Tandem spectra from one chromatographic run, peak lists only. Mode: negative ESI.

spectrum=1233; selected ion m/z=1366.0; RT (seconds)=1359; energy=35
# m/z;intensidad
1344.6;1.00
1297.7;0.88
1206.1;0.24
400.1;0.22

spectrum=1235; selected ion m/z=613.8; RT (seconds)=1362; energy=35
# m/z;intensidad
595.5;1.00
581.8;0.40
591.4;0.32
525.8;0.30
570.8;0.21
560.8;0.16
568.2;0.11
468.1;0.11
606.9;0.10
517.0;0.08
598.5;0.07
539.9;0.05
526.9;0.05
558.7;0.05
613.8;0.04
545.9;0.03

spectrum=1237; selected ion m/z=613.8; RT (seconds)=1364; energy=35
# m/z;intensidad
598.7;1.00
595.8;0.70
604.9;0.63
554.5;0.48
513.5;0.48
495.8;0.46
542.6;0.26
477.7;0.25
491.3;0.19
568.1;0.18
581.2;0.17
469.0;0.17
551.7;0.17
526.2;0.16
590.3;0.15
591.5;0.10

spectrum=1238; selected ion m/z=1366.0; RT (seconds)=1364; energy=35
# m/z;intensidad
1205.9;1.00

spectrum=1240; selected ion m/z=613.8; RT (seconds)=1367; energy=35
# m/z;intensidad
585.5;1.00
568.0;0.94
595.1;0.53
582.8;0.51
590.4;0.49
541.8;0.27
613.5;0.24
574.8;0.22
357.3;0.18
409.0;0.14
525.9;0.11
591.5;0.10
542.6;0.07
524.7;0.06

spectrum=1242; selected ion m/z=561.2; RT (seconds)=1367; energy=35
# m/z;intensidad
515.0;1.00
542.8;0.76
499.8;0.41
532.6;0.36
491.8;0.35
501.9;0.31
544.0;0.28
552.7;0.23
529.6;0.22
517.0;0.21
398.9;0.10
473.3;0.08

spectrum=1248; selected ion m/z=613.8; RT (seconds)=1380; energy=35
# m/z;intensidad
596.0;1.00
567.1;0.69
590.4;0.69
604.4;0.55
606.4;0.40
560.1;0.37
544.8;0.37
468.9;0.34
573.4;0.33
526.0;0.30
581.3;0.19
569.9;0.18
568.1;0.14
570.7;0.13
512.6;0.09

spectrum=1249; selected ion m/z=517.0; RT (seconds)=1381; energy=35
# m/z;intensidad
493.5;1.00
466.5;0.63
499.2;0.39
470.7;0.29
472.5;0.25
517.3;0.24
457.5;0.20
480.6;0.17
429.0;0.17
507.6;0.16
404.2;0.13
500.0;0.08
484.5;0.08
455.9;0.05

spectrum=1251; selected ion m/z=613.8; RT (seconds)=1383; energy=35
# m/z;intensidad
595.7;1.00
567.9;0.61
591.0;0.19
570.9;0.10
584.4;0.08
596.6;0.06

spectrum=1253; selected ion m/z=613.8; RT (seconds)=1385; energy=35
# m/z;intensidad
570.5;1.00
604.5;0.52
567.7;0.47
594.6;0.38
583.4;0.36
555.9;0.26
598.3;0.20
582.3;0.18
548.8;0.13
432.8;0.11
549.4;0.10
526.1;0.10

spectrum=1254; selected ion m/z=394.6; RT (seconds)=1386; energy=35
# m/z;intensidad
350.4;1.00
348.1;0.39
349.0;0.39
367.8;0.26
366.1;0.20
251.1;0.19
377.0;0.19
385.4;0.15
376.3;0.13
264.1;0.12
326.8;0.10
375.0;0.09
379.2;0.08

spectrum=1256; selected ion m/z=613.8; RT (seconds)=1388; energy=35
# m/z;intensidad
596.0;1.00
570.0;0.65
526.0;0.51
523.9;0.47
584.0;0.44
568.0;0.42
591.2;0.36
510.2;0.27
410.8;0.13
588.0;0.12
525.1;0.09

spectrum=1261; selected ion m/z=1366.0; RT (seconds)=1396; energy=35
# m/z;intensidad
1308.1;1.00

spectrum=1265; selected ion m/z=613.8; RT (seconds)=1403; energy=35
# m/z;intensidad
590.9;1.00
568.0;0.96
567.0;0.91
570.3;0.62
596.1;0.56
595.3;0.43
517.2;0.28
556.8;0.27
575.2;0.27
337.3;0.20
525.8;0.19
468.1;0.12
281.3;0.12

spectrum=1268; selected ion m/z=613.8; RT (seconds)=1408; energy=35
# m/z;intensidad
567.1;1.00
596.5;0.93
595.4;0.73
578.2;0.67
570.3;0.60
248.1;0.37
568.0;0.27
587.4;0.25
483.4;0.13
531.1;0.10

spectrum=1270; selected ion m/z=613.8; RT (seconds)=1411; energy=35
# m/z;intensidad
568.0;1.00
584.8;0.74
590.7;0.61
582.4;0.57
569.1;0.42
596.5;0.35
588.9;0.27
541.4;0.26
566.6;0.19
605.8;0.18
598.6;0.17
526.0;0.16
579.4;0.14
271.8;0.13
203.1;0.09

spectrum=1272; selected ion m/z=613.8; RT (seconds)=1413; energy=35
# m/z;intensidad
569.6;1.00
604.4;0.98
602.1;0.95
613.7;0.72
567.7;0.54
586.5;0.33
592.7;0.26
525.7;0.22
545.5;0.17
596.4;0.15
590.3;0.11
611.7;0.10
589.4;0.08

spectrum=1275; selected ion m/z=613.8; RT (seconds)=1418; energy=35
# m/z;intensidad
595.4;1.00
581.1;0.65
604.9;0.61
576.0;0.57
578.8;0.54
613.8;0.26
586.6;0.22
594.5;0.19
567.8;0.18
523.6;0.16
560.9;0.12
505.4;0.11

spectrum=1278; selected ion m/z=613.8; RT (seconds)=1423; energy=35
# m/z;intensidad
593.6;1.00
595.5;0.97
581.5;0.56
550.1;0.47
525.8;0.37
604.7;0.34
561.3;0.31
567.7;0.27
569.8;0.22
542.8;0.18
566.1;0.14
599.0;0.13
570.7;0.12
441.1;0.11
573.3;0.10
613.6;0.10

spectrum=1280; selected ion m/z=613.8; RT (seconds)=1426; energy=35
# m/z;intensidad
570.1;1.00
583.3;0.93
567.8;0.65
595.7;0.60
604.4;0.49
596.8;0.42
495.2;0.41
545.9;0.38
571.0;0.27
479.7;0.26
354.2;0.25
468.2;0.25
585.0;0.20
590.3;0.18
582.4;0.18
613.7;0.18
513.1;0.17
594.9;0.11
469.4;0.11
481.5;0.09

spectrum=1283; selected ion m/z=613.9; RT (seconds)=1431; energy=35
# m/z;intensidad
595.9;1.00
525.7;0.91
586.7;0.64
567.7;0.50
592.1;0.39
590.9;0.37
523.9;0.31
608.7;0.28
605.9;0.27
543.1;0.21
599.6;0.21
521.8;0.15
552.9;0.09

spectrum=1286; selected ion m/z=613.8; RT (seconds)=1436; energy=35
# m/z;intensidad
585.5;1.00
595.7;0.80
604.6;0.76
523.7;0.56
577.4;0.47
526.1;0.43
539.1;0.39
569.0;0.36
590.8;0.29
606.3;0.13
567.9;0.11
608.9;0.08

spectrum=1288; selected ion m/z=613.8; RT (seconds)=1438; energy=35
# m/z;intensidad
595.7;1.00
591.4;0.80
605.1;0.70
582.4;0.51
567.6;0.40
611.7;0.32
613.7;0.16
544.3;0.15
508.0;0.15
570.4;0.12
598.4;0.12
583.8;0.06

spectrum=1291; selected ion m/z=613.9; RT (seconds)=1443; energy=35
# m/z;intensidad
567.8;1.00
468.0;0.64
545.7;0.47
594.2;0.35
528.1;0.33
559.7;0.33
598.9;0.32
578.7;0.30
548.9;0.28
582.4;0.24
542.1;0.20
595.9;0.16
571.8;0.14
529.7;0.11
567.1;0.08
556.2;0.08

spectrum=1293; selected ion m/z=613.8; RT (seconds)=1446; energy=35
# m/z;intensidad
581.3;1.00
525.7;0.91
572.0;0.46
568.0;0.43
591.0;0.32
527.8;0.25
569.8;0.22
600.8;0.14
437.8;0.08

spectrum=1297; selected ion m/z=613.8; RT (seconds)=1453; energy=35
# m/z;intensidad
581.5;1.00
567.7;0.82
517.4;0.67
523.8;0.64
525.8;0.63
595.5;0.59
570.0;0.58
596.6;0.54
557.7;0.50
569.2;0.38
614.0;0.29
590.5;0.27
553.3;0.26
462.7;0.24
551.8;0.18
573.9;0.18
572.1;0.13

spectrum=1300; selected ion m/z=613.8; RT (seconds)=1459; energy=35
# m/z;intensidad
596.1;1.00
544.2;0.76
613.5;0.47
594.3;0.39
545.4;0.37
590.3;0.29
567.5;0.29
568.8;0.28
525.7;0.27
598.3;0.16
523.8;0.15
570.4;0.12
357.2;0.10

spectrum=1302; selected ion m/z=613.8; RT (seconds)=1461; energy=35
# m/z;intensidad
594.2;1.00
567.9;0.67
595.7;0.59
604.4;0.50
605.1;0.41
611.6;0.27
329.0;0.26
467.1;0.22
567.1;0.19
577.6;0.18
603.4;0.18
571.1;0.16
546.3;0.16
553.8;0.09

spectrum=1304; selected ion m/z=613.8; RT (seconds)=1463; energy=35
# m/z;intensidad
567.5;1.00
604.9;0.90
581.3;0.41
478.8;0.37
595.9;0.33
568.2;0.26
464.4;0.25
580.3;0.14
525.9;0.09
540.3;0.08

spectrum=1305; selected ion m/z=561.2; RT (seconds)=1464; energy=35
# m/z;intensidad
552.6;1.00
538.0;0.77
515.8;0.74
502.0;0.59
517.1;0.57
504.9;0.40
514.5;0.40
492.7;0.38
551.2;0.32
470.8;0.28
527.0;0.19
542.9;0.15
484.7;0.13
541.0;0.13
483.7;0.12
475.9;0.09

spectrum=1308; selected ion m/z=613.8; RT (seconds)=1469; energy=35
# m/z;intensidad
604.4;1.00
567.8;0.48
582.1;0.34
557.1;0.33
545.8;0.29
569.9;0.25
445.3;0.24
467.7;0.22
528.7;0.20
590.0;0.15
594.7;0.15

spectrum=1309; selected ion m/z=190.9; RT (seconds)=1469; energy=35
# m/z;intensidad
146.9;1.00
173.0;0.09

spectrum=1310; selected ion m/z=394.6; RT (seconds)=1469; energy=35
# m/z;intensidad
349.0;1.00
351.0;0.95
350.1;0.74
375.9;0.65
347.9;0.53
323.1;0.36
283.9;0.26
272.9;0.18
246.0;0.18
376.8;0.17
320.9;0.16
338.1;0.15
357.9;0.13
307.1;0.12
326.8;0.11
304.9;0.07

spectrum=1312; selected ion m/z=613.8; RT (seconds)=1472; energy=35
# m/z;intensidad
590.4;1.00
582.1;0.55
568.0;0.51
604.9;0.29
604.3;0.28
570.9;0.23
587.0;0.22
547.4;0.13
526.7;0.10
333.7;0.08
569.9;0.06
585.2;0.05
482.0;0.05
433.8;0.04
541.8;0.03

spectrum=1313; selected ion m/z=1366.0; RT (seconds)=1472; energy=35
# m/z;intensidad
1319.0;1.00

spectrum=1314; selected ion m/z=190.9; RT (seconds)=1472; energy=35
# m/z;intensidad
146.8;1.00

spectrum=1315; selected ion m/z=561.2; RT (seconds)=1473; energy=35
# m/z;intensidad
551.6;1.00
543.0;0.98
547.0;0.53
443.0;0.53
486.8;0.40
524.5;0.38
516.4;0.34
464.5;0.33
279.3;0.26
403.0;0.12
532.8;0.11

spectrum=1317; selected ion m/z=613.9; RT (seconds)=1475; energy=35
# m/z;intensidad
525.7;1.00
590.5;0.92
539.6;0.65
568.9;0.48
595.8;0.38
481.8;0.36
380.0;0.36
287.2;0.36
504.6;0.35
521.9;0.34
306.0;0.29
330.0;0.29
549.9;0.24
591.3;0.22
613.9;0.20
467.8;0.19
554.8;0.17

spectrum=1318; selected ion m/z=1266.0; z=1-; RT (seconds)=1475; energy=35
# m/z;intensidad
1106.0;1.00
1221.5;0.25
1005.8;0.21

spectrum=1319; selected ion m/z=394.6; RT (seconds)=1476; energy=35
# m/z;intensidad
385.4;1.00
375.9;0.72
376.9;0.33
366.3;0.30
203.3;0.26
298.4;0.24
379.0;0.22
363.7;0.21
347.8;0.21
326.9;0.18
323.2;0.16
306.9;0.14
273.2;0.12
348.8;0.09

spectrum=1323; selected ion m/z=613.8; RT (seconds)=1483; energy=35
# m/z;intensidad
567.7;1.00
591.1;0.40
595.3;0.35
525.8;0.26
590.5;0.24
524.0;0.23
613.4;0.19
471.0;0.17
496.9;0.12
604.3;0.09
545.7;0.07

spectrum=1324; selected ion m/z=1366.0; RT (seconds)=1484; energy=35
# m/z;intensidad
1206.2;1.00
1293.2;0.30

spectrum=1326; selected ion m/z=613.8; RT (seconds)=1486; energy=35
# m/z;intensidad
590.6;1.00
604.4;0.55
570.2;0.40
524.0;0.33
569.1;0.30
596.7;0.27
525.9;0.25
481.5;0.20
541.3;0.18
567.9;0.15
511.7;0.13
386.1;0.12
515.1;0.10
591.8;0.07

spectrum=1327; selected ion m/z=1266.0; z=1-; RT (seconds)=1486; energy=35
# m/z;intensidad
1106.1;1.00
1006.0;0.48
514.5;0.08

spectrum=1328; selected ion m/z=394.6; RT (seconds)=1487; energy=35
# m/z;intensidad
377.0;1.00
351.1;0.90
373.6;0.63
349.7;0.61
348.1;0.60
376.2;0.44
365.1;0.33
248.9;0.32
247.1;0.25
322.1;0.25
382.9;0.13
196.1;0.12
368.6;0.07

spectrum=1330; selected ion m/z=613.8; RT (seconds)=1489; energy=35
# m/z;intensidad
596.0;1.00
567.8;0.98
604.6;0.56
591.2;0.49
596.9;0.14
361.6;0.14
569.6;0.11
581.4;0.10
479.9;0.08
526.0;0.06

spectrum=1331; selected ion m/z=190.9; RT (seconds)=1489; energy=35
# m/z;intensidad
146.9;1.00

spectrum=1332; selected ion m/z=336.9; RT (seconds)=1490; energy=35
# m/z;intensidad
292.8;1.00
290.9;0.38
328.5;0.21
191.0;0.15
263.1;0.14
319.0;0.11
223.3;0.07
320.0;0.05
281.0;0.05

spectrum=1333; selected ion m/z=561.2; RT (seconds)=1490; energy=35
# m/z;intensidad
543.0;1.00
518.1;0.68
514.9;0.48
551.8;0.38
537.9;0.28
552.5;0.19
499.5;0.15
546.1;0.13
176.0;0.10
443.3;0.08
543.8;0.07

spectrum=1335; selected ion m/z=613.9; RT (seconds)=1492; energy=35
# m/z;intensidad
525.8;1.00
596.1;0.38
553.8;0.32
591.5;0.30
467.9;0.25
557.1;0.20
581.8;0.19
543.0;0.19
567.9;0.17
550.1;0.16
517.8;0.13
584.5;0.12
485.2;0.09

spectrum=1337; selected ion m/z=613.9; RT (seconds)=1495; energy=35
# m/z;intensidad
567.9;1.00
545.9;0.85
579.4;0.75
586.0;0.71
570.6;0.57
207.1;0.43
575.3;0.31
329.0;0.26
530.0;0.16
546.9;0.09

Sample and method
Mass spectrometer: LTQ-FT (Thermo Fisher Scientific)
This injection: a blank or control run
Project: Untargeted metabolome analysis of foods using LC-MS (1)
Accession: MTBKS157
